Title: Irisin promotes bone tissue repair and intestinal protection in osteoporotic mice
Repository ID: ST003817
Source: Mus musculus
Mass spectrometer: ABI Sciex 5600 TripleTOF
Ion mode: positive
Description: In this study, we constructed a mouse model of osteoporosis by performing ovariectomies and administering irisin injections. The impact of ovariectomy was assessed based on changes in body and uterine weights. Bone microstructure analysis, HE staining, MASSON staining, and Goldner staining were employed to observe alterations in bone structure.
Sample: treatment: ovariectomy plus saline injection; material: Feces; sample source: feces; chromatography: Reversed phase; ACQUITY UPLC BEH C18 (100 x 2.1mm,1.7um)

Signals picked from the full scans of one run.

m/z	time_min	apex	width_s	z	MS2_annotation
150.0585	1.17	3.3e8	3	1
166.0726	1.17	1.4e8	3	1
280.1395	1.17	1.2e8	3	1	C11H22NO7+
133.0320	1.17	7.2e7	3	1	C5H9O2S+
102.1282	1.17	6.5e7	3	1
192.1599	1.17	5.1e7	3	1	C9H22NO3+
262.1290	1.17	2.9e7	3	1	C11H20NO6+
250.1289	1.17	2.6e7	3	1	C10H20NO6+
187.1081	1.17	2.3e7	3	1	C8H15N2O3+
245.1137	1.17	2.0e7	3	1
188.0920	1.17	1.9e7	3	1
104.0533	1.17	1.9e7	3	-
243.1344	1.17	1.6e7	3	1
145.1337	1.17	1.6e7	3	-
146.1177	1.17	1.6e7	3	-
189.1236	1.17	1.5e7	3	1
112.0509	1.17	1.5e7	4	-
123.0556	1.17	1.2e7	3	-
174.1128	1.17	1.2e7	3	-
247.1293	1.17	1.2e7	3	-
190.1077	1.17	1.1e7	4	1
228.0983	1.17	1.1e7	3	-
158.1178	1.17	9.3e6	3	-
256.1297	1.17	8.8e6	3	-
138.0430	1.17	8.6e6	3	-
156.0657	1.17	8.3e6	3	-
218.1027	1.17	7.4e6	4	-
230.1868	1.18	6.4e7	3	1
204.1347	1.18	6.0e7	3	1
312.1117	1.18	5.1e7	3	1
186.0764	1.18	2.5e7	5	1	C8H12NO4+
202.1805	1.18	2.2e7	3	1	C11H24NO2+
114.0553	1.18	1.5e7	4	-	C5H8NO2+
126.0552	1.18	1.2e7	8	1
217.1187	1.18	1.1e7	3	-
227.1394	1.18	9.8e6	3	-	C11H19N2O3+
235.1193	1.18	8.8e6	3	-
294.1011	1.18	7.8e6	3	-
140.0344	1.19	2.5e7	3	-	C6H6NO3+
153.0409	1.21	2.0e8	3	1
130.0501	1.21	4.5e7	3	1
236.1133	1.21	1.1e7	5	1
214.1190	1.21	8.0e6	3	-
200.1033	1.21	7.6e6	3	-
79.0219	1.22	9.9e7	6	-
136.0759	1.22	2.8e7	3	-
344.1346	1.22	2.2e7	8	1
184.0608	1.24	1.3e7	5	1
182.0815	1.25	3.6e8	5	1	C9H12NO3+
165.0550	1.25	5.9e7	5	1
136.0759	1.25	4.5e7	3	1
123.0444	1.25	1.6e7	5	1
190.0714	1.25	1.1e7	5	1	N-acetyl-dl-glutamic acid, C7H11NO5 [M+H]+
205.1187	1.25	1.0e7	5	1
119.0495	1.25	7.5e6	5	1	C8H7O+
86.0970	1.26	6.0e7	3	-
233.1501	1.26	1.2e7	5	1
99.0809	1.27	1.1e8	3	-	C6H11O+
174.1240	1.29	9.2e7	6	1	C7H16N3O2+
189.1238	1.31	2.1e7	5	1	C8H17N2O3+
268.1046	1.31	1.5e7	6	1
132.1021	1.33	6.6e8	3	1
86.0970	1.35	2.8e8	5	-
219.1343	1.36	9.8e6	8	1
121.0651	1.37	8.1e6	82	1	C8H9O+
240.0870	1.38	1.2e7	6	1	C11H14NO5+
86.0970	1.40	2.0e8	3	-
252.1095	1.41	2.7e7	6	1
136.0619	1.41	8.9e6	6	1
99.0809	1.43	1.1e8	10	-	C6H11O+
145.0497	1.43	1.1e7	8	1
86.0970	1.44	2.6e8	4	1
294.1551	1.44	1.6e8	17	1
276.1446	1.44	4.2e7	15	1
190.1077	1.44	9.2e6	18	1	C8H16NO4+
132.1021	1.45	1.0e9	8	1
87.1004	1.45	1.5e7	13	1
86.0970	1.47	2.5e8	4	1
132.0988	1.49	1.3e7	3	-
127.0505	1.50	2.3e7	3	-	Thymine, C5H6N2O2 [M+H]+
153.0661	1.52	7.5e6	8	1
127.0505	1.53	3.1e7	5	1	Thymine, C5H6N2O2 [M+H]+
152.0570	1.55	1.8e7	6	1
99.0809	1.56	1.0e8	5	-	C6H11O+
137.0460	1.57	5.1e7	3	1
141.9588	1.57	8.0e6	34	-
229.1188	1.60	1.2e7	8	1	C10H17N2O4+
113.9641	1.60	9.2e6	70	-
189.1238	1.60	8.8e6	12	1
99.0809	1.63	1.0e8	13	-	C6H11O+
90.5264	1.63	1.6e7	184	-
307.1229	1.63	9.0e6	6	1	C14H19N4O2S+
264.1448	1.64	2.9e7	15	1	C11H22NO6+
434.1896	1.67	1.6e7	5	1
246.1341	1.67	8.0e6	13	1
153.0410	1.69	1.0e7	6	1	C5H5N4O2+
315.1921	1.74	9.6e6	7	1
215.1397	1.79	1.8e7	8	1	Valylproline, C10H18N2O3 [M+H]+
188.1286	1.79	1.6e7	6	1
115.0394	1.80	4.7e7	4	-	C5H7O3+
